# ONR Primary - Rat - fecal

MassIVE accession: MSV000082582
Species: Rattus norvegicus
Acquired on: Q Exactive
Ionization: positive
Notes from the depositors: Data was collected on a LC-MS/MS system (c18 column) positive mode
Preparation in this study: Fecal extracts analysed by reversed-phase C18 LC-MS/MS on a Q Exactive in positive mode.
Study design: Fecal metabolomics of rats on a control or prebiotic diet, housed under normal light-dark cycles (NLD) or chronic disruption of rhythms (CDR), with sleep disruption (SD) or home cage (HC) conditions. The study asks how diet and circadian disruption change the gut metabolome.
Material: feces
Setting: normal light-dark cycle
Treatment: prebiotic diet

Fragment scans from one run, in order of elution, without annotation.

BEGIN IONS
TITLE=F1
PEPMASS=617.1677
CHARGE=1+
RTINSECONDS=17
617.1674 999
587.7410 72
455.9129 63
335.0644 63
328.1839 54
311.0650 372
309.0508 85
293.0548 475
219.0183 69
158.9966 71
98.9761 59
91.9119 63
85.0290 70
64.9527 59
END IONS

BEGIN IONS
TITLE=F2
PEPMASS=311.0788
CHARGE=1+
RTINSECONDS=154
311.0787 999
293.1905 63
275.1286 52
129.1018 52
91.9135 61
84.0813 55
70.0656 63
END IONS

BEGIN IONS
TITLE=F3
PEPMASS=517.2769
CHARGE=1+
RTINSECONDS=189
517.2828 999
275.3317 79
133.0852 71
91.9115 76
76.8963 61
END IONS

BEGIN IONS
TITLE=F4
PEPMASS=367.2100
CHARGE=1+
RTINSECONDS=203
367.2087 999
322.2133 104
249.1634 97
242.7410 72
152.8306 66
150.0813 60
81.0697 65
73.0655 68
60.0578 57
57.0705 71
END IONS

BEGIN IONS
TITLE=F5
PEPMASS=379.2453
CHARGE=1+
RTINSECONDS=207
379.2477 999
313.3354 56
309.8913 53
306.7585 48
299.1251 57
253.1586 50
205.0072 54
199.8820 51
147.1818 47
94.9136 47
93.0703 50
90.1185 47
81.0702 62
73.9392 42
END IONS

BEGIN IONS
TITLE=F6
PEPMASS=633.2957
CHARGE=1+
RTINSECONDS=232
633.2997 162
508.2141 330
401.1391 434
384.1359 44
383.1714 51
383.1281 999
254.0697 49
140.0686 69
END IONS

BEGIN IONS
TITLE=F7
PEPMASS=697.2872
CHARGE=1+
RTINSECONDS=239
406.1118 63
405.1085 999
393.1090 167
317.7921 50
305.1859 46
228.0295 325
180.1020 270
166.0865 176
134.0964 212
END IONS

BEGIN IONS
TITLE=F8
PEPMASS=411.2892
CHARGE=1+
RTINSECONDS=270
411.2872 999
211.1488 223
185.1332 100
171.1167 148
169.1019 163
159.1176 217
157.1022 96
145.1018 197
119.0860 172
109.1018 240
107.0860 190
95.0858 392
93.0705 148
81.0704 277
END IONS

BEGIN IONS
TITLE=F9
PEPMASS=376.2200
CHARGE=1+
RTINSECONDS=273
372.6777 599
357.2734 967
357.2030 776
341.2485 649
316.2339 731
302.7137 598
294.2428 719
234.8049 587
161.1329 610
152.0701 641
133.1012 710
121.1014 999
107.0857 856
81.0698 579
END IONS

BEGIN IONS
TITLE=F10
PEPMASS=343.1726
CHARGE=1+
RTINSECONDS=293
343.1725 202
297.1669 139
240.2324 999
177.0738 109
95.0856 50
END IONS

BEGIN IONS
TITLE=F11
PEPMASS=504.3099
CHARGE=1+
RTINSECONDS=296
504.3111 999
485.8418 33
441.3028 35
440.3136 193
83.0484 30
END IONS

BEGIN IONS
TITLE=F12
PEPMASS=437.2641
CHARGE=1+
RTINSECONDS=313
437.2637 999
282.2336 12
227.1462 11
159.7997 10
146.8381 12
121.1016 13
109.1012 18
95.0854 11
91.9120 11
81.0698 12
62.9822 10
END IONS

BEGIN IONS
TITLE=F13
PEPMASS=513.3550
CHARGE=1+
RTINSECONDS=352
513.3604 999
431.2494 108
419.1917 57
210.9943 49
END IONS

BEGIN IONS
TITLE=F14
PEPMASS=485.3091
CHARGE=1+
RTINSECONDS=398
485.3047 999
352.9755 34
87.9153 22
END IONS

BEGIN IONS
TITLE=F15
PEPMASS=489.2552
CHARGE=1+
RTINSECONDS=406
489.2589 81
422.2731 180
421.2701 999
314.8228 43
135.1174 46
107.0853 42
91.9115 86
90.9767 361
82.9453 440
80.9482 209
75.0270 49
END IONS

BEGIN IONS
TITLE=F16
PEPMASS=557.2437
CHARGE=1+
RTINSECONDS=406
557.2466 71
489.2567 320
439.4550 71
421.2694 999
310.1919 62
264.7687 59
121.8686 54
90.9766 555
END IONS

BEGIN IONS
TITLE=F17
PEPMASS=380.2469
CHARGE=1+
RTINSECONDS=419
357.2313 504
340.2258 76
339.2213 999
321.2107 614
189.0062 45
END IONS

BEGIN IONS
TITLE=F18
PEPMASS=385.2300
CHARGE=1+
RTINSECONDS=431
385.2346 300
344.2240 531
343.2232 999
336.8207 61
327.3603 70
277.1812 61
221.1527 56
173.0731 55
130.8629 54
END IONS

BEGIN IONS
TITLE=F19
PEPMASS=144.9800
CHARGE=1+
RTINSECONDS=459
144.9823 54
121.9662 999
103.9556 118
62.9295 175
END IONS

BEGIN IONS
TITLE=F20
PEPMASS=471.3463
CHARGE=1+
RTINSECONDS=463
471.3449 741
454.3388 52
453.3364 370
399.2882 53
397.3098 75
354.2904 288
353.2824 43
311.2347 46
266.8905 40
179.1044 999
123.0413 70
END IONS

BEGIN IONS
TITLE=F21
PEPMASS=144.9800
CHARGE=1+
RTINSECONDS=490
144.9822 58
121.9662 999
103.9556 118
62.9295 189
END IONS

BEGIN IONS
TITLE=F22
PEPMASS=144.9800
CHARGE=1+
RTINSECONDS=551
144.9822 60
121.9663 999
103.9557 129
62.9295 182
END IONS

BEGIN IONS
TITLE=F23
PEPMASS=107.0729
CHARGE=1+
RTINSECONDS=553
107.0731 999
91.9119 131
79.0917 59
50.0645 49
END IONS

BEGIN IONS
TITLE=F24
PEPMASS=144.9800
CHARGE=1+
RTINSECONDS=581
144.9822 63
121.9662 999
103.9556 123
62.9295 170
END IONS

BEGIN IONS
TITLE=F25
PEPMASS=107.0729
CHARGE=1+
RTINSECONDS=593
107.0731 999
93.0928 48
79.0544 47
65.0686 47
65.0347 46
60.0824 44
END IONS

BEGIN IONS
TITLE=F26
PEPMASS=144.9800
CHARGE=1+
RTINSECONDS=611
144.9822 62
121.9662 999
103.9556 124
62.9295 189
END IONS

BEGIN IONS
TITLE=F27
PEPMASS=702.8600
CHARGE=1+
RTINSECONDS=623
603.1494 48
571.2087 56
362.9286 81
226.9728 53
226.9512 999
222.9857 47
177.0388 42
158.9644 564
90.9766 708
86.1213 42
END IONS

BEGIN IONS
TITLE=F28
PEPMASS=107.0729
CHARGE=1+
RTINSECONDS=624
107.0732 999
54.9301 41
54.0530 42
END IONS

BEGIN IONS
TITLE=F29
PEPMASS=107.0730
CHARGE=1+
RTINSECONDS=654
107.0732 999
105.3804 53
82.4808 47
81.2177 54
79.5753 46
62.7451 50
62.4733 49
54.8362 48
54.4582 46
50.1753 39
END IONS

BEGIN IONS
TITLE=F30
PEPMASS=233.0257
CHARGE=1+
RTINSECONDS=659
147.0144 131
104.0084 999
87.9769 439
86.9906 54
END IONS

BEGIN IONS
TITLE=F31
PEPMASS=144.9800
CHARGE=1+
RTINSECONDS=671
144.9823 62
121.9663 999
103.9557 125
62.9295 174
END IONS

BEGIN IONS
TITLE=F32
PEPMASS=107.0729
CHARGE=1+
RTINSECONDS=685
107.0733 999
100.5506 52
82.8780 41
62.6311 42
58.3792 44
END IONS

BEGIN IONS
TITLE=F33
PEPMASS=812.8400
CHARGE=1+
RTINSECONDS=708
404.9149 68
336.9267 233
226.9519 76
200.9524 999
158.9644 80
90.9767 75
64.9778 495
END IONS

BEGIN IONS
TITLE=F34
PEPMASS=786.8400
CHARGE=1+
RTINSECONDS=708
752.8665 77
657.6998 72
542.3521 75
404.6855 69
378.9165 162
310.9273 313
242.9417 78
200.9524 392
174.9530 999
158.9643 106
91.9129 119
91.9076 66
90.9767 120
64.9779 355
END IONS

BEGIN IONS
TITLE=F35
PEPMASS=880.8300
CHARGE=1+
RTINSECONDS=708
846.5515 48
663.5326 42
633.8094 43
404.9152 49
336.9269 257
226.9518 77
200.9522 999
91.9121 50
90.9769 69
64.9778 591
END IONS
